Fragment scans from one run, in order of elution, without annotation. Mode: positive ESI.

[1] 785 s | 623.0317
(125.988,46) | (269.935,46) | (289.943,82) | (290.930,46) | (291.939,57) | (311.947,45) | (331.950,95) | (351.962,86) | (353.953,50) | (393.969,208) | (395.966,44) | (413.974,165) | (415.973,153) | (455.988,198) | (457.986,80) | (475.992,229) | (477.990,425) | (478.986,57) | (540.006,999) | (541.010,118) | (558.018,320) | (623.032,876)

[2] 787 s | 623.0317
(125.989,42) | (287.948,44) | (289.942,90) | (331.955,99) | (333.950,41) | (351.957,100) | (353.955,51) | (373.967,41) | (393.970,210) | (395.968,52) | (413.975,126) | (415.972,133) | (455.986,177) | (457.982,63) | (475.993,195) | (477.988,329) | (478.986,59) | (540.006,999) | (541.010,112) | (558.019,315) | (559.018,51) | (623.031,961)

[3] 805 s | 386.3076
(105.073,40) | (123.080,53) | (133.098,121) | (135.077,222) | (137.136,43) | (149.093,42) | (178.928,40) | (191.141,999) | (192.147,113) | (228.100,43) | (323.083,43) | (325.871,39) | (327.069,110)

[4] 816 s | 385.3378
(95.048,55) | (95.087,120) | (109.065,67) | (131.071,53) | (135.079,195) | (135.114,52) | (136.085,95) | (151.025,62) | (151.109,62) | (153.071,121) | (163.109,52) | (191.140,999) | (192.144,374) | (233.039,77) | (248.164,51) | (251.045,58) | (269.926,72) | (311.207,62) | (327.008,62) | (327.077,410) | (328.076,65) | (369.105,54)

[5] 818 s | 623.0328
(125.990,46) | (287.948,53) | (289.942,83) | (290.927,50) | (291.937,45) | (329.956,42) | (331.949,108) | (351.961,87) | (353.952,44) | (393.970,209) | (395.968,47) | (413.977,137) | (415.973,132) | (455.987,209) | (457.983,58) | (475.994,236) | (477.990,398) | (540.006,999) | (541.011,136) | (558.017,311) | (559.020,56) | (623.032,984)

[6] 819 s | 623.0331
(269.938,42) | (287.945,57) | (289.942,61) | (290.927,46) | (311.950,42) | (329.958,46) | (331.953,127) | (351.960,103) | (353.957,44) | (393.967,221) | (395.969,58) | (413.976,160) | (415.971,163) | (455.988,182) | (457.980,85) | (475.996,234) | (477.987,366) | (478.984,52) | (540.006,999) | (541.007,129) | (558.018,349) | (623.031,982)

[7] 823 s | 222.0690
(115.056,40) | (121.027,81) | (138.011,30) | (141.065,104) | (142.076,289) | (143.076,23) | (148.956,24) | (148.974,34) | (149.022,999) | (150.023,63) | (152.063,39) | (162.023,47) | (165.000,35) | (168.989,27) | (169.058,23) | (170.076,72) | (172.957,24) | (177.048,106) | (178.045,23) | (179.046,29) | (181.100,25) | (205.039,39)

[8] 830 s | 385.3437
(107.082,59) | (111.119,56) | (133.089,56) | (135.078,151) | (135.112,45) | (149.016,64) | (149.087,46) | (152.060,75) | (153.058,56) | (175.036,48) | (175.109,54) | (191.139,999) | (192.133,61) | (205.065,47) | (248.170,47) | (269.151,63) | (287.187,51) | (327.073,254) | (328.091,62) | (341.372,52)

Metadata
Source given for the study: animalia
Mass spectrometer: maXis
Preparation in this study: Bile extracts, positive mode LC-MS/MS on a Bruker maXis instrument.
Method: positive mode LC-MS/MS, maXis
Material: bile
Study: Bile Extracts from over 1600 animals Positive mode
